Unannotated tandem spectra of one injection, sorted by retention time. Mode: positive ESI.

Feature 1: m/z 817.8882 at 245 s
120.0788 ... 0.66
187.1463 ... 0.64
429.7096 ... 0.55
530.7319 ... 0.78
559.3455 ... 0.58
607.3008 ... 0.54
615.1436 ... 0.54
619.2969 ... 0.60
642.2532 ... 0.58
665.6683 ... 0.58
669.3962 ... 1.00
689.3303 ... 0.54
717.3978 ... 0.55
720.6691 ... 0.57
790.3747 ... 0.74
806.0958 ... 0.60
807.8145 ... 0.55
815.3892 ... 0.64

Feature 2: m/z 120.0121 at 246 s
102.9445 ... 0.72
106.0687 ... 1.00
116.9697 ... 0.79
117.0558 ... 0.29

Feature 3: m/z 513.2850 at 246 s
130.0692 ... 0.38
142.9558 ... 0.44
144.0773 ... 1.00
153.0827 ... 0.40
158.1171 ... 0.40
159.0915 ... 0.40
166.0947 ... 0.38
177.1127 ... 0.88
279.1415 ... 0.39
366.6710 ... 0.41
370.1969 ... 0.45
376.2061 ... 0.43
381.1322 ... 0.38
388.6638 ... 0.41
407.3391 ... 0.38
411.2082 ... 0.39
473.1529 ... 0.41
505.7745 ... 0.39

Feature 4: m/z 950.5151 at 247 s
116.0746 ... 0.33
217.1197 ... 0.30
365.2053 ... 0.32
514.7748 ... 0.31
518.2619 ... 0.24
543.7910 ... 0.27
572.8309 ... 0.45
585.3303 ... 0.29
614.3350 ... 0.44
673.8420 ... 0.25
729.4086 ... 1.00
760.3405 ... 0.28
765.6894 ... 0.37
787.3954 ... 0.32
831.1493 ... 0.24
861.0479 ... 0.34
876.4609 ... 0.51
891.2845 ... 0.34

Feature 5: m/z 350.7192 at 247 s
118.0820 ... 0.17
131.1246 ... 0.14
156.1051 ... 0.19
201.1264 ... 1.00
203.1356 ... 0.14
215.9161 ... 0.14
229.1218 ... 0.42
231.1726 ... 0.14
232.9765 ... 0.16
237.1598 ... 0.14
243.1553 ... 0.22
259.0477 ... 0.16
279.1711 ... 0.15
288.9926 ... 0.17
290.1481 ... 0.14
335.1506 ... 0.15
342.2177 ... 0.17
347.0258 ... 0.17

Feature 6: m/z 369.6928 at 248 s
118.0830 ... 0.46
120.0816 ... 0.59
214.9259 ... 0.46
245.1112 ... 0.49
249.0434 ... 0.44
279.1648 ... 0.60
309.1584 ... 0.45
310.1109 ... 0.44
311.1597 ... 0.46
312.1769 ... 0.75
312.6798 ... 0.70
313.6783 ... 0.44
320.1584 ... 1.00
320.6577 ... 0.71
340.1826 ... 0.51
341.0127 ... 0.50
344.6719 ... 0.49
365.2015 ... 0.49

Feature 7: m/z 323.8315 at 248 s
114.0968 ... 0.51
146.0275 ... 0.52
149.0078 ... 0.56
177.0614 ... 0.57
212.9174 ... 0.53
216.8939 ... 0.52
219.9233 ... 0.51
234.8977 ... 1.00
244.9215 ... 0.86
257.1006 ... 0.52
261.9141 ... 0.55
262.1093 ... 0.65
284.1514 ... 0.56
295.1761 ... 0.52
298.1411 ... 0.59
304.8553 ... 0.52
306.1463 ... 0.81
316.9315 ... 0.58

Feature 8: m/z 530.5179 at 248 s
120.0853 ... 1.00
137.0643 ... 0.47
159.0937 ... 0.56
175.0835 ... 0.44
231.1731 ... 0.48
300.1802 ... 0.67
383.1201 ... 0.41
389.6728 ... 0.41
404.8405 ... 0.42
430.8407 ... 0.42
433.3560 ... 0.48
442.4912 ... 0.42
447.3375 ... 0.44
451.4918 ... 0.44
461.2504 ... 0.45
473.0058 ... 0.44
519.0107 ... 0.85
523.8223 ... 0.44

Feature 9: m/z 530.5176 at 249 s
120.0836 ... 0.40
134.0958 ... 0.46
167.0821 ... 0.43
177.1149 ... 0.37
229.1606 ... 0.44
272.1780 ... 0.58
300.1738 ... 1.00
390.0068 ... 0.37
406.4879 ... 0.40
444.2575 ... 0.40
451.4948 ... 0.71
480.4798 ... 0.47
483.1707 ... 0.39
497.8302 ... 0.40
499.0165 ... 0.47
510.0039 ... 0.42
527.2806 ... 0.40
528.7165 ... 0.56

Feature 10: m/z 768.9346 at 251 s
232.1207 ... 0.46
251.1080 ... 0.43
341.1598 ... 0.47
375.1964 ... 1.00
416.1627 ... 0.45
438.2334 ... 0.42
458.2505 ... 0.61
473.2197 ... 0.42
491.7212 ... 0.44
556.2966 ... 0.43
583.3002 ... 0.42
641.8296 ... 0.48
644.8987 ... 0.48
655.9686 ... 0.47
659.2501 ... 0.54
681.2083 ... 0.47
686.4093 ... 0.53
740.5615 ... 0.52

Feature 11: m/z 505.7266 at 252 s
134.9360 ... 0.29
165.8649 ... 0.27
167.0949 ... 0.32
173.1339 ... 0.28
245.1892 ... 0.42
261.1564 ... 0.26
262.1576 ... 0.27
312.6781 ... 0.26
354.6675 ... 0.29
359.2511 ... 0.31
364.1184 ... 0.27
370.1893 ... 0.34
427.2116 ... 0.46
456.1914 ... 0.61
459.1883 ... 0.26
496.7188 ... 0.46
497.2249 ... 0.35
505.7261 ... 1.00

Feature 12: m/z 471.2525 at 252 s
120.0827 ... 0.94
166.0859 ... 0.67
167.0866 ... 0.35
229.1519 ... 0.36
277.1003 ... 0.34
314.1483 ... 0.44
352.8708 ... 0.33
360.0210 ... 0.34
361.1623 ... 0.70
375.1588 ... 0.33
376.4568 ... 0.34
383.8645 ... 0.33
389.2682 ... 0.36
407.4234 ... 0.34
408.8185 ... 0.33
413.2733 ... 0.60
417.2660 ... 1.00
446.8592 ... 0.45

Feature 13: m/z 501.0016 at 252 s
132.1029 ... 0.60
173.1277 ... 1.00
186.1200 ... 0.36
215.1418 ... 0.62
259.1181 ... 0.47
328.9276 ... 0.52
384.8790 ... 0.44
386.8924 ... 0.39
388.6834 ... 0.40
411.4544 ... 0.39
439.3382 ... 0.40
445.5336 ... 0.39
456.7011 ... 0.43
460.2672 ... 0.38
484.2519 ... 0.38
492.7898 ... 0.44
496.7517 ... 0.38
497.5549 ... 0.40

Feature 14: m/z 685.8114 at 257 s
115.0555 ... 0.32
203.0602 ... 0.37
239.1715 ... 0.28
242.1604 ... 0.28
247.1116 ... 1.00
248.1178 ... 0.55
249.1062 ... 0.36
332.1841 ... 0.35
380.2274 ... 0.28
397.8633 ... 0.30
441.2523 ... 0.28
498.3765 ... 0.31
527.3308 ... 0.27
547.2493 ... 0.36
586.8046 ... 0.32
590.5178 ... 0.28
647.8739 ... 0.29
685.8212 ... 0.52

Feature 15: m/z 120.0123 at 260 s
92.0464 ... 0.55
97.9996 ... 0.61
106.0653 ... 1.00
116.9330 ... 0.83

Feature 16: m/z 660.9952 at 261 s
115.0491 ... 0.51
119.0582 ... 0.64
120.0778 ... 0.61
166.0854 ... 0.63
197.1305 ... 0.56
241.0805 ... 0.51
320.9243 ... 0.54
337.0259 ... 0.54
368.2390 ... 0.63
392.2266 ... 0.53
406.8933 ... 0.54
490.2704 ... 1.00
523.0846 ... 0.57
536.7781 ... 0.57
541.6489 ... 0.55
562.9332 ... 0.53
566.4565 ... 0.53
659.3289 ... 0.55

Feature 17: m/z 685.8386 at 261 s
118.0851 ... 0.45
201.1209 ... 0.36
214.1039 ... 0.40
215.1477 ... 0.37
223.1016 ... 0.38
263.1434 ... 1.00
302.1662 ... 0.42
325.1917 ... 0.36
376.2331 ... 0.37
414.7470 ... 0.38
437.1925 ... 0.38
469.5365 ... 0.52
469.7349 ... 0.38
556.3506 ... 0.52
559.8163 ... 0.44
562.2534 ... 0.42
608.3214 ... 0.39
683.2304 ... 0.40

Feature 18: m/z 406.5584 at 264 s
120.0816 ... 0.84
200.1420 ... 0.60
201.1229 ... 1.00
297.8972 ... 0.50
328.8302 ... 0.49
330.6588 ... 0.48
335.9016 ... 0.54
338.8442 ... 0.45
345.2079 ... 0.43
351.8808 ... 0.52
368.1779 ... 0.44
376.9360 ... 0.46
380.1870 ... 0.72
380.6816 ... 0.81
389.6992 ... 0.54
390.2033 ... 0.52
392.1911 ... 0.49
401.6952 ... 0.44

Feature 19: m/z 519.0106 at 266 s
134.0244 ... 0.70
211.1468 ... 0.35
360.8295 ... 0.39
386.4711 ... 0.54
395.4871 ... 0.95
395.9939 ... 0.37
420.9754 ... 0.44
422.7903 ... 0.36
427.5052 ... 0.36
442.4872 ... 0.37
451.4959 ... 1.00
452.0006 ... 0.36
480.4906 ... 0.36
489.9928 ... 0.36
498.9958 ... 0.71
507.5033 ... 0.61
516.5145 ... 0.42
517.1705 ... 0.35

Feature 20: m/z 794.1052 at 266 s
120.0832 ... 0.50
132.1006 ... 0.61
133.0355 ... 0.59
136.0760 ... 0.68
156.0890 ... 0.61
203.1413 ... 0.53
414.2648 ... 0.50
480.8070 ... 0.50
489.7725 ... 0.48
499.2254 ... 0.48
595.7864 ... 0.50
616.3535 ... 0.54
626.7581 ... 0.50
644.3176 ... 0.49
662.7089 ... 0.51
701.9013 ... 1.00
717.7123 ... 0.60
724.6923 ... 0.59

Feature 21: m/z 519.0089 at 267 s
337.0405 ... 0.44
352.1982 ... 0.51
395.4878 ... 0.66
395.9957 ... 0.46
405.1288 ... 0.45
442.4871 ... 0.98
447.8554 ... 0.41
451.4996 ... 0.95
452.0027 ... 0.39
452.0685 ... 0.49
455.2519 ... 0.47
456.3099 ... 0.41
458.5062 ... 0.41
458.8898 ... 0.59
475.0986 ... 0.55
493.2802 ... 0.50
507.5032 ... 1.00
508.5353 ... 0.43

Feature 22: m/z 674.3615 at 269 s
146.0972 ... 0.18
197.1388 ... 0.18
217.1343 ... 0.18
230.1117 ... 0.16
286.1409 ... 0.20
287.2057 ... 0.18
357.1869 ... 0.22
389.1661 ... 0.22
397.9744 ... 0.21
504.2539 ... 0.18
523.7858 ... 0.18
538.7718 ... 0.18
543.2527 ... 0.21
560.3391 ... 0.19
612.2792 ... 0.17
624.8293 ... 0.21
624.8712 ... 0.22
674.3643 ... 1.00

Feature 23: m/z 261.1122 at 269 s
97.9622 ... 0.23
133.9783 ... 0.22
134.9429 ... 0.20
144.9832 ... 0.21
164.9691 ... 0.31
166.9715 ... 0.19
184.9381 ... 0.19
185.9110 ... 0.21
191.9481 ... 0.20
194.9125 ... 0.23
197.0494 ... 0.22
200.9298 ... 1.00
214.9171 ... 0.21
216.9232 ... 0.20
218.9408 ... 0.47
236.9467 ... 0.61
238.9192 ... 0.19
253.9589 ... 0.18

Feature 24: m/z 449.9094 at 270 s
104.0557 ... 1.00
236.1281 ... 0.46
246.0898 ... 0.52
304.8380 ... 0.51
308.1269 ... 0.48
324.8760 ... 0.49
325.3676 ... 0.46
328.8735 ... 0.50
336.8907 ... 0.79
340.1706 ... 0.54
357.6685 ... 0.47
359.1769 ... 0.53
366.8708 ... 0.68
369.8600 ... 0.53
370.8701 ... 0.76
438.7308 ... 0.51
440.2355 ... 0.46
445.2480 ... 0.71

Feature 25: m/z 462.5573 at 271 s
150.1055 ... 0.59
261.1114 ... 0.65
306.9159 ... 0.56
317.1704 ... 0.57
338.8845 ... 0.62
361.8245 ... 0.54
367.2124 ... 0.57
375.1916 ... 0.57
388.8930 ... 0.76
388.9168 ... 0.63
401.0015 ... 0.63
403.0206 ... 0.61
408.8829 ... 0.82
414.1595 ... 0.58
420.4692 ... 0.56
420.8896 ... 0.60
427.2049 ... 1.00
439.8389 ... 0.57

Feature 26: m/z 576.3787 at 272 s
136.0735 ... 0.40
177.1142 ... 0.39
229.1281 ... 0.48
243.1761 ... 1.00
299.1763 ... 0.41
309.1689 ... 0.52
375.2031 ... 0.42
386.4306 ... 0.39
405.7500 ... 0.46
411.2405 ... 0.46
462.3153 ... 0.54
467.8777 ... 0.46
499.1276 ... 0.44
507.5126 ... 0.44
515.7775 ... 0.48
526.5085 ... 0.39
556.2105 ... 0.44
572.4355 ... 0.43

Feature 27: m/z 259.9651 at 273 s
115.9709 ... 0.47
116.9374 ... 0.31
124.9713 ... 0.29
133.9783 ... 0.51
134.9869 ... 0.31
191.9591 ... 0.30
198.9195 ... 0.74
200.9272 ... 1.00
203.9221 ... 0.29
208.9431 ... 0.29
216.9418 ... 0.38
218.9418 ... 0.50
221.9378 ... 0.33
223.9376 ... 0.47
235.9538 ... 0.31
236.9498 ... 0.62
252.9483 ... 0.38
254.9644 ... 0.50

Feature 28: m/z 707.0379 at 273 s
129.0985 ... 0.19
218.0986 ... 0.31
229.1548 ... 1.00
231.1696 ... 0.18
247.0875 ... 0.18
259.1501 ... 0.20
263.1090 ... 0.20
300.1961 ... 0.22
358.2333 ... 0.21
440.8328 ... 0.19
447.2155 ... 0.24
528.1995 ... 0.18
536.9302 ... 0.20
566.2433 ... 0.21
576.3945 ... 0.23
601.7958 ... 0.30
644.0309 ... 0.36
647.8638 ... 0.20

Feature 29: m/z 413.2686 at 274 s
226.8598 ... 0.58
251.9033 ... 0.74
256.8836 ... 0.57
260.9185 ... 0.85
274.8965 ... 0.75
279.0351 ... 0.58
285.8918 ... 0.75
300.1099 ... 0.56
310.9191 ... 0.88
312.9164 ... 1.00
316.8625 ... 0.57
322.8274 ... 0.59
330.6624 ... 0.60
333.6584 ... 0.56
334.8636 ... 0.61
352.8740 ... 0.95
357.8718 ... 0.68
370.8884 ... 0.75

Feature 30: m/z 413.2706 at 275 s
274.9610 ... 0.31
310.9420 ... 0.31
314.2214 ... 0.31
314.8565 ... 0.50
316.8532 ... 0.74
317.8540 ... 0.52
318.8645 ... 0.30
320.8316 ... 0.31
332.8653 ... 0.66
334.8605 ... 1.00
349.3356 ... 0.30
350.8716 ... 0.33
352.8754 ... 0.51
356.8843 ... 0.31
367.8839 ... 0.31
370.8795 ... 0.37
371.8847 ... 0.42
372.8911 ... 0.31

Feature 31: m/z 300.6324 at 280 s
135.1187 ... 0.71
180.1093 ... 0.67
181.9032 ... 0.69
200.0669 ... 0.85
200.9066 ... 0.68
203.1413 ... 0.69
204.1268 ... 0.81
234.1414 ... 0.70
235.1321 ... 0.68
243.0746 ... 0.72
244.1365 ... 0.95
248.9438 ... 1.00
252.9246 ... 0.71
262.1414 ... 0.76
268.8963 ... 0.77
278.9254 ... 0.68
282.9081 ... 0.85
297.1248 ... 0.79

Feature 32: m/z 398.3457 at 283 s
115.0384 ... 0.24
212.9155 ... 0.27
223.9347 ... 0.27
273.8830 ... 0.24
276.9513 ... 0.22
277.8881 ... 0.24
284.8932 ... 0.24
286.3496 ... 0.26
290.8962 ... 0.28
295.9048 ... 0.24
302.9056 ... 0.24
312.8727 ... 0.30
318.8918 ... 0.22
321.8769 ... 0.29
338.8737 ... 0.23
356.8748 ... 0.23
383.8021 ... 0.22
398.3472 ... 1.00

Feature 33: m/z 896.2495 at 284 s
106.0488 ... 0.17
201.0880 ... 0.19
221.0771 ... 1.00
278.1482 ... 0.18
334.1649 ... 0.18
390.1981 ... 0.18
409.7928 ... 0.17
490.7827 ... 0.26
547.3260 ... 0.16
622.8231 ... 0.17
646.3642 ... 0.18
677.3751 ... 0.16
694.2244 ... 0.18
703.3869 ... 0.18
704.3922 ... 0.18
747.4011 ... 0.18
784.8954 ... 0.24
789.2281 ... 0.17

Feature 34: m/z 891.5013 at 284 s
201.0870 ... 0.83
219.0986 ... 1.00
221.0877 ... 0.50
237.0893 ... 0.42
314.1685 ... 0.36
332.1696 ... 0.34
389.2328 ... 0.35
430.7663 ... 0.35
472.2269 ... 0.43
598.3686 ... 0.37
638.3754 ... 0.44
696.0714 ... 0.34
758.2018 ... 0.49
769.7865 ... 0.47
796.1256 ... 0.41
808.9631 ... 0.44
818.9333 ... 0.51
840.1528 ... 0.37

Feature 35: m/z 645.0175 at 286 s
120.0831 ... 0.37
166.0905 ... 0.44
264.1463 ... 0.34
266.1198 ... 0.39
284.1440 ... 0.48
365.1520 ... 0.44
457.3265 ... 0.34
473.3304 ... 0.34
484.2650 ... 0.46
508.8630 ... 0.42
511.2046 ... 0.36
523.8405 ... 0.34
555.7412 ... 0.49
568.0206 ... 0.36
590.7692 ... 0.39
598.7435 ... 0.37
617.2036 ... 0.38
645.0190 ... 1.00

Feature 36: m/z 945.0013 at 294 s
135.0030 ... 0.24
201.1126 ... 0.22
261.1693 ... 0.32
382.1702 ... 0.18
402.2059 ... 0.21
526.3030 ... 0.21
541.2414 ... 0.19
542.2697 ... 0.23
576.8628 ... 0.26
793.2699 ... 0.20
810.7074 ... 0.21
819.7651 ... 0.23
826.1136 ... 0.26
826.6456 ... 0.18
870.6224 ... 0.20
927.8898 ... 0.18
942.7773 ... 0.26
944.9964 ... 1.00

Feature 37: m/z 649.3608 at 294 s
104.0561 ... 0.26
187.1477 ... 0.26
217.1370 ... 1.00
218.1419 ... 0.29
245.1294 ... 0.27
346.1794 ... 0.28
372.6939 ... 0.28
399.1783 ... 0.27
441.8236 ... 0.27
507.3691 ... 0.27
511.7807 ... 0.29
512.8303 ... 0.28
568.3621 ... 0.26
574.9285 ... 0.27
617.8119 ... 0.29
627.2663 ... 0.27
643.7873 ... 0.33
646.0389 ... 0.26

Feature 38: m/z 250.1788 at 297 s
116.9288 ... 0.34
131.9817 ... 0.39
135.0886 ... 0.33
140.9162 ... 0.33
142.9606 ... 0.35
153.0703 ... 0.41
156.9780 ... 0.34
165.9187 ... 0.46
167.0100 ... 0.36
173.9331 ... 0.40
182.9381 ... 0.33
183.9489 ... 0.39
191.9451 ... 0.38
192.9420 ... 0.33
198.9313 ... 0.33
200.9489 ... 0.74
216.9450 ... 0.51
234.9415 ... 1.00

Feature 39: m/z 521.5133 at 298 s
95.0123 ... 0.70
368.8732 ... 0.41
386.9785 ... 0.44
390.8286 ... 0.46
395.4837 ... 0.56
404.4931 ... 0.49
413.2932 ... 0.48
424.4984 ... 0.39
441.8320 ... 0.39
442.4910 ... 0.61
442.9969 ... 0.62
451.4914 ... 0.67
451.9910 ... 0.57
460.4795 ... 0.42
497.8701 ... 0.42
498.4937 ... 1.00
499.0016 ... 0.88
514.7656 ... 0.39

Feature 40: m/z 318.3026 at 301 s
114.0940 ... 0.19
132.1031 ... 0.87
137.0969 ... 0.18
150.1136 ... 0.58
151.1225 ... 0.17
166.0264 ... 0.18
194.9106 ... 0.38
195.9140 ... 0.18
205.9277 ... 0.17
242.2522 ... 0.18
247.9798 ... 0.18
254.9606 ... 0.18
274.2754 ... 0.32
278.9167 ... 0.19
279.9301 ... 0.21
290.9011 ... 0.32
296.9232 ... 0.18
318.3005 ... 1.00

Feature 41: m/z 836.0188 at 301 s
187.1477 ... 0.50
204.1154 ... 0.51
331.1996 ... 1.00
429.2187 ... 0.43
430.1180 ... 0.44
456.7776 ... 0.44
499.2476 ... 0.55
571.0412 ... 0.50
593.7817 ... 0.46
684.7345 ... 0.48
735.7653 ... 0.49
741.6775 ... 0.46
744.2650 ... 0.54
757.7524 ... 0.45
757.7908 ... 0.46
778.6409 ... 0.49
778.7465 ... 0.54
825.8619 ... 0.53

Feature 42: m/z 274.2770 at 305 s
102.0924 ... 0.16
106.0878 ... 0.69
134.9406 ... 0.20
136.9850 ... 0.13
140.9144 ... 0.15
158.9315 ... 0.19
162.9363 ... 0.19
176.9396 ... 0.12
186.9082 ... 0.12
212.9145 ... 0.13
224.0895 ... 0.13
230.2467 ... 0.25
234.9514 ... 0.23
242.9102 ... 0.13
256.2653 ... 0.56
257.2640 ... 0.22
269.9220 ... 0.15
274.2742 ... 1.00

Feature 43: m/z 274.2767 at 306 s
102.0961 ... 0.44
106.0856 ... 0.68
116.9320 ... 0.68
131.0824 ... 0.46
149.0321 ... 0.43
152.9530 ... 0.82
161.9969 ... 0.39
167.9295 ... 0.47
169.9731 ... 0.42
170.9657 ... 0.47
186.9354 ... 0.45
198.9300 ... 0.69
211.9138 ... 0.50
212.9133 ... 0.42
216.9467 ... 0.65
234.9546 ... 1.00
248.9366 ... 0.47
258.9067 ... 0.50

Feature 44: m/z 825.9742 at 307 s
187.1042 ... 0.34
457.1732 ... 0.46
530.2597 ... 0.60
636.7553 ... 0.38
644.0145 ... 0.31
653.2698 ... 0.45
657.2128 ... 0.39
660.7174 ... 0.36
664.6622 ... 0.40
673.9091 ... 0.38
675.7548 ... 0.46
698.4888 ... 0.35
718.8848 ... 0.49
735.7437 ... 0.40
745.7751 ... 0.34
760.6752 ... 0.31
770.7089 ... 0.34
825.9792 ... 1.00

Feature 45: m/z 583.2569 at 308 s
123.0807 ... 0.41
266.0548 ... 0.40
280.1465 ... 0.46
325.1522 ... 0.42
400.3640 ... 0.56
402.1787 ... 0.55
415.6716 ... 0.50
419.0583 ... 0.40
431.1836 ... 0.42
442.8617 ... 0.42
451.5016 ... 0.43
465.4700 ... 0.52
472.2788 ... 0.54
484.9134 ... 0.47
486.4836 ... 0.43
494.4876 ... 0.45
565.2303 ... 0.46
583.2565 ... 1.00

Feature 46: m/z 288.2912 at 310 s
101.9454 ... 0.40
102.0901 ... 0.53
152.9546 ... 0.44
160.9298 ... 0.50
168.9264 ... 0.41
169.0144 ... 0.35
178.8960 ... 0.41
193.9080 ... 0.52
203.9193 ... 0.43
227.9054 ... 0.48
228.9268 ... 0.52
230.9366 ... 1.00
245.1081 ... 0.41
248.9366 ... 0.43
250.9440 ... 0.40
251.1363 ... 0.44
252.9499 ... 0.43
260.9345 ... 0.43

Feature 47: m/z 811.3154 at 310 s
120.9921 ... 0.20
183.1481 ... 0.22
217.1519 ... 0.17
292.9543 ... 0.24
294.9231 ... 0.19
382.9254 ... 0.20
425.1393 ... 1.00
426.1274 ... 0.38
480.8855 ... 0.19
493.1962 ... 0.17
590.5806 ... 0.21
592.2842 ... 0.19
604.8265 ... 0.19
624.7964 ... 0.18
626.3843 ... 0.22
637.8275 ... 0.25
641.3657 ... 0.19
693.7892 ... 0.18

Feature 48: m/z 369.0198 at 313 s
133.1021 ... 0.52
198.9593 ... 0.49
242.9008 ... 0.55
253.1398 ... 0.58
275.8891 ... 0.49
284.8966 ... 0.49
289.9949 ... 0.64
290.9005 ... 0.67
299.8996 ... 0.53
299.9858 ... 0.49
304.8727 ... 0.52
309.1373 ... 0.50
311.8797 ... 0.57
320.8958 ... 0.49
330.0186 ... 0.57
330.8941 ... 0.65
341.8842 ... 0.59
352.8782 ... 1.00

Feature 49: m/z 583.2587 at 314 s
136.0781 ... 0.32
250.1659 ... 0.40
251.1205 ... 0.60
338.2766 ... 0.33
343.1296 ... 0.72
345.1930 ... 0.40
360.1833 ... 0.33
430.1841 ... 0.43
436.2899 ... 0.34
449.8455 ... 0.34
484.7512 ... 0.33
496.2905 ... 0.34
507.5125 ... 0.33
518.8102 ... 0.37
521.2881 ... 0.51
568.2340 ... 0.32
571.8167 ... 0.37
583.2667 ... 1.00

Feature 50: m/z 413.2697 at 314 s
130.1612 ... 0.31
292.9078 ... 0.41
310.9181 ... 0.43
312.3825 ... 0.36
330.3947 ... 0.29
333.8838 ... 0.31
336.7921 ... 0.30
350.8775 ... 0.53
352.8731 ... 0.63
354.8849 ... 0.36
364.8669 ... 0.30
368.8890 ... 0.30
370.8867 ... 1.00
371.8644 ... 0.33
380.1769 ... 0.30
384.6721 ... 0.30
390.8628 ... 0.39
411.1664 ... 0.38

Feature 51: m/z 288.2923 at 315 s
106.0881 ... 1.00
107.0934 ... 0.27
142.9987 ... 0.25
148.9714 ... 0.23
160.9929 ... 0.21
174.9071 ... 0.24
185.9110 ... 0.24
186.9436 ... 0.25
201.9093 ... 0.21
201.9517 ... 0.23
206.9344 ... 0.21
209.0870 ... 0.21
219.0985 ... 0.24
224.9484 ... 0.23
239.9323 ... 0.29
256.9538 ... 0.24
275.1393 ... 0.22
288.2912 ... 0.88

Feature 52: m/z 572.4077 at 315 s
95.0278 ... 0.45
129.1034 ... 1.00
152.9571 ... 0.53
169.0998 ... 0.52
171.1191 ... 0.48
244.1245 ... 0.49
253.0765 ... 0.50
304.1330 ... 0.45
327.1578 ... 0.49
351.8285 ... 0.60
392.8732 ... 0.51
395.9838 ... 0.56
426.8471 ... 0.50
440.8035 ... 0.46
442.4915 ... 0.64
444.8533 ... 0.46
483.3763 ... 0.49
495.7630 ... 0.81

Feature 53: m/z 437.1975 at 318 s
196.9181 ... 0.41
242.9257 ... 0.49
269.9285 ... 0.44
274.9544 ... 0.47
323.8902 ... 0.54
327.8781 ... 0.47
330.8325 ... 0.55
331.3322 ... 0.44
336.8799 ... 0.48
338.8734 ... 0.40
354.3940 ... 0.47
360.9845 ... 0.42
365.8788 ... 0.43
367.0407 ... 0.43
419.8450 ... 0.58
434.3508 ... 0.40
435.2471 ... 0.42
437.2036 ... 1.00

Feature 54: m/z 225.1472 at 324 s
100.9891 ... 0.52
101.9481 ... 0.57
120.9549 ... 0.84
130.9639 ... 0.51
134.9398 ... 0.83
138.9346 ... 0.82
138.9674 ... 0.53
140.9591 ... 1.00
151.9668 ... 0.50
152.9571 ... 0.50
158.9710 ... 0.57
163.9583 ... 0.56
166.9715 ... 0.51
173.9451 ... 0.87
178.9892 ... 0.68
182.9353 ... 0.54
184.9718 ... 0.96
191.9398 ... 0.58

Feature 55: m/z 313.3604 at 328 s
140.9191 ... 0.18
167.0743 ... 0.15
179.9170 ... 0.18
182.9838 ... 0.17
184.0730 ... 0.20
212.9261 ... 0.15
216.8910 ... 0.19
218.8945 ... 0.16
256.9091 ... 0.14
258.9040 ... 0.15
260.8959 ... 0.15
260.9325 ... 0.23
288.8999 ... 0.25
291.9144 ... 0.14
292.8896 ... 0.20
293.0769 ... 0.16
296.3328 ... 1.00
297.3271 ... 0.30

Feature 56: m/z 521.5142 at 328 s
163.0092 ... 0.31
367.3572 ... 0.35
370.8711 ... 0.28
380.8641 ... 0.34
388.0009 ... 0.31
416.3210 ... 0.30
417.1823 ... 0.32
438.3625 ... 0.37
442.4974 ... 0.84
446.8830 ... 0.30
451.4888 ... 0.53
456.8073 ... 0.28
478.2183 ... 0.33
480.4954 ... 0.52
480.9684 ... 0.29
494.8196 ... 0.30
498.4988 ... 1.00
507.5023 ... 0.67

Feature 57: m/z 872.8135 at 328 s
101.0691 ... 0.26
118.0885 ... 0.37
187.0797 ... 0.19
215.1438 ... 0.20
216.1471 ... 0.38
288.1407 ... 0.19
306.1553 ... 1.00
307.1555 ... 0.21
343.2009 ... 0.72
344.2068 ... 0.20
462.2569 ... 0.57
615.8348 ... 0.21
667.8625 ... 0.23
689.3772 ... 0.24
722.3732 ... 0.21
759.4132 ... 0.20
759.6984 ... 0.21
770.7751 ... 0.20

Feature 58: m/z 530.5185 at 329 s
207.1347 ... 0.52
293.1258 ... 0.53
340.8730 ... 0.58
387.8716 ... 0.52
395.4866 ... 0.60
396.3046 ... 0.59
404.3640 ... 0.58
419.2132 ... 0.59
435.7870 ... 0.58
452.8516 ... 0.55
461.8189 ... 0.54
462.8288 ... 0.50
463.5013 ... 0.51
480.5059 ... 0.53
483.9672 ... 0.48
489.4994 ... 0.50
510.0017 ... 1.00
519.4858 ... 0.48

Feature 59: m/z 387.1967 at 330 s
101.0591 ... 0.08
170.1132 ... 0.05
175.0166 ... 1.00
176.0198 ... 0.06
205.0206 ... 0.05
227.0492 ... 0.07
231.0795 ... 0.20
233.8948 ... 0.06
252.8739 ... 0.05
275.0715 ... 0.35
295.0392 ... 0.05
302.8986 ... 0.05
303.8727 ... 0.05
329.4042 ... 0.06
331.1313 ... 0.18
332.1330 ... 0.06
333.1678 ... 0.05
382.2402 ... 0.07

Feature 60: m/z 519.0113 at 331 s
95.0162 ... 0.75
356.0781 ... 0.52
386.4772 ... 0.58
404.4961 ... 1.00
415.1483 ... 0.48
424.4728 ... 0.60
427.8344 ... 0.59
433.4805 ... 0.48
437.2021 ... 0.71
442.4884 ... 0.83
446.7736 ... 0.76
449.9890 ... 0.52
451.4958 ... 0.68
480.4826 ... 0.99
499.5056 ... 0.49
507.5012 ... 0.49
508.0327 ... 0.50
516.3381 ... 0.61

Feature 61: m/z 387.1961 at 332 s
105.0695 ... 0.27
134.9383 ... 0.26
175.0141 ... 1.00
175.0466 ... 0.30
193.0277 ... 0.39
197.1612 ... 0.24
249.0873 ... 0.26
261.9771 ... 0.28
269.9154 ... 0.27
275.0710 ... 0.46
277.9125 ... 0.28
290.8903 ... 0.28
312.9033 ... 0.26
324.3883 ... 0.27
327.8670 ... 0.25
332.1406 ... 0.25
346.9034 ... 0.28
367.1475 ... 0.25

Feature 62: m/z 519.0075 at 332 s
198.0564 ... 0.48
200.1795 ... 0.44
320.1867 ... 0.48
348.9897 ... 0.47
379.9635 ... 0.47
383.0656 ... 0.45
395.4859 ... 0.90
405.0567 ... 0.44
422.1521 ... 0.56
427.1349 ... 0.46
433.4943 ... 0.52
442.4935 ... 0.98
451.4976 ... 0.77
452.2970 ... 0.45
477.0005 ... 0.58
480.4792 ... 0.56
498.1454 ... 0.49
498.5002 ... 1.00

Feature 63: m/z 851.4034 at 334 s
203.1044 ... 0.06
303.1206 ... 0.05
328.1412 ... 0.08
437.1965 ... 1.00
438.1996 ... 0.51
439.2090 ... 0.12
441.2256 ... 0.07
616.8179 ... 0.08
662.7446 ... 0.06
671.4160 ... 0.05
672.4117 ... 0.05
764.4782 ... 0.06
799.4420 ... 0.06
799.5095 ... 0.06
807.9931 ... 0.10
808.0252 ... 0.10
808.0951 ... 0.06
808.7309 ... 0.07

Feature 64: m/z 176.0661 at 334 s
115.9645 ... 0.28
116.9783 ... 0.23
120.9571 ... 0.23
121.0315 ... 0.46
122.9328 ... 0.25
122.9511 ... 0.21
130.1248 ... 0.28
135.1048 ... 0.53
138.9533 ... 0.44
140.9601 ... 0.25
142.9868 ... 0.28
145.9770 ... 0.22
149.0620 ... 1.00
156.9665 ... 0.37
158.9676 ... 0.28
159.9665 ... 0.22
168.0481 ... 0.26
174.0054 ... 0.23

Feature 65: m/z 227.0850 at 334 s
107.0907 ... 0.50
122.9703 ... 0.45
123.0434 ... 0.64
128.9899 ... 0.56
135.0886 ... 0.63
137.9440 ... 0.56
138.9650 ... 0.48
142.0198 ... 0.45
142.0459 ... 0.57
142.9534 ... 0.46
142.9796 ... 0.49
155.9225 ... 0.46
166.9560 ... 0.55
167.0383 ... 0.56
179.9624 ... 0.48
184.9661 ... 1.00
191.9395 ... 0.50
199.0238 ... 0.50

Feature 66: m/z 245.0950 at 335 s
98.9757 ... 0.33
107.0870 ... 0.58
108.0883 ... 0.21
110.9745 ... 0.54
119.0842 ... 0.23
123.0396 ... 0.18
124.9920 ... 0.29
128.9866 ... 0.17
135.0810 ... 1.00
136.9904 ... 0.22
140.0487 ... 0.26
140.9865 ... 0.37
143.0343 ... 0.27
144.0000 ... 0.24
155.0032 ... 0.20
157.0527 ... 0.17
212.9261 ... 0.16
241.0341 ... 0.15

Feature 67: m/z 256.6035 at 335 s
98.9743 ... 0.32
107.0873 ... 0.69
110.9776 ... 0.31
133.0618 ... 0.32
135.0823 ... 1.00
140.9866 ... 0.32
141.0373 ... 0.24
143.0010 ... 0.33
158.9357 ... 0.40
160.0430 ... 0.23
161.0978 ... 0.22
177.0879 ... 0.26
178.0578 ... 0.38
191.0172 ... 0.45
203.0250 ... 0.42
227.0633 ... 0.31
236.9479 ... 0.28
240.9476 ... 0.23

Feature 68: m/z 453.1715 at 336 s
164.0093 ... 0.30
270.9398 ... 0.29
273.8763 ... 0.27
274.8983 ... 0.27
277.8959 ... 0.27
287.9684 ... 0.27
314.2107 ... 0.28
348.8707 ... 0.31
350.8586 ... 0.27
358.6779 ... 0.28
366.2709 ... 0.27
371.8834 ... 0.28
372.8513 ... 0.27
402.8927 ... 0.29
414.8564 ... 0.29
425.2245 ... 0.27
438.2417 ... 0.36
453.1704 ... 1.00

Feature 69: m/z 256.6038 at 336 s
98.9750 ... 0.35
107.0847 ... 0.71
109.1080 ... 0.21
111.0436 ... 0.21
116.9890 ... 0.23
119.0878 ... 0.27
135.0800 ... 1.00
140.9867 ... 0.32
158.9314 ... 0.29
160.0423 ... 0.35
169.0531 ... 0.20
201.9573 ... 0.22
203.0392 ... 0.25
216.9276 ... 0.29
232.9323 ... 0.38
234.9382 ... 0.22
240.9445 ... 0.22
241.9391 ... 0.22

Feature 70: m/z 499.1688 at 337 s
124.9935 ... 0.68
143.0034 ... 0.36
185.0127 ... 0.62
191.0365 ... 0.34
233.0548 ... 0.52
259.0657 ... 0.39
260.0640 ... 0.33
277.0818 ... 0.49
295.0856 ... 0.24
299.9065 ... 0.25
348.9414 ... 0.25
365.0907 ... 0.35
416.9547 ... 0.26
437.1952 ... 1.00
439.2066 ... 0.24
453.1588 ... 0.35
489.1879 ... 0.37
499.1698 ... 0.36

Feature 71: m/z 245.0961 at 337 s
96.0179 ... 0.37
98.9746 ... 0.89
107.0860 ... 0.86
107.9780 ... 0.38
114.0373 ... 0.38
126.9547 ... 0.43
134.9753 ... 0.36
135.0816 ... 1.00
140.9782 ... 0.39
156.8932 ... 0.34
158.9916 ... 0.43
160.9853 ... 0.41
162.1211 ... 0.39
192.9420 ... 0.41
197.9808 ... 0.38
203.9107 ... 0.51
211.9572 ... 0.38
231.9448 ... 0.34

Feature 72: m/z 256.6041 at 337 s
105.0675 ... 1.00
107.0865 ... 0.67
108.0876 ... 0.44
115.0533 ... 0.49
128.9854 ... 0.67
131.0277 ... 0.59
135.0816 ... 0.92
140.9167 ... 0.65
158.9291 ... 0.62
163.0473 ... 0.43
169.0532 ... 0.74
188.0309 ... 0.41
196.9209 ... 0.42
200.9235 ... 0.61
216.9250 ... 0.44
230.9305 ... 0.46
234.9422 ... 0.67
240.9507 ... 0.44

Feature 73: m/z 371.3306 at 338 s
137.1318 ... 0.08
144.0000 ... 0.09
172.9674 ... 0.08
176.9634 ... 0.08
191.2071 ... 0.07
197.9948 ... 0.08
211.2054 ... 0.12
213.9408 ... 0.08
234.9033 ... 0.08
242.9350 ... 0.08
264.9199 ... 0.08
268.2672 ... 1.00
269.2697 ... 0.32
284.8495 ... 0.09
290.9005 ... 0.07
307.8789 ... 0.08
335.8504 ... 0.08
359.8850 ... 0.07

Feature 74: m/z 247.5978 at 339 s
98.9763 ... 0.34
101.9614 ... 0.10
107.0866 ... 0.55
110.9757 ... 0.58
124.9918 ... 0.10
133.0446 ... 0.14
135.0807 ... 1.00
136.0884 ... 0.10
136.9361 ... 0.11
140.9876 ... 0.15
143.0336 ... 0.15
149.0491 ... 0.10
156.0480 ... 0.16
167.0023 ... 0.13
169.0530 ... 0.10
182.0938 ... 0.11
203.0213 ... 0.18
235.0825 ... 0.15

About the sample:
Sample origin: Homo sapiens
Acquired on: maXis
Study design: Longitudinal sputum samples from cystic fibrosis patients were profiled by untargeted LC-MS/MS to see how the sputum metabolome changes through pulmonary exacerbation, treatment and stable periods. The design also examines patient-to-patient variation, including one patient followed over several exacerbations.
Preparation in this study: Sputum extracted sequentially with ethyl acetate then methanol, dried and redissolved in methanol. Bruker maXis qTOF, water/acetonitrile gradient with 0.1% formic acid, 840 s run, positive ion data-dependent MS/MS.
Run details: material: sputum; extract: ethyl acetate then methanol; method: Bruker maXis qTOF, positive mode, LC-MS/MS; clinical group: cystic fibrosis
Title: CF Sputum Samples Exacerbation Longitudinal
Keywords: cystic fibrosis, sputum
Repository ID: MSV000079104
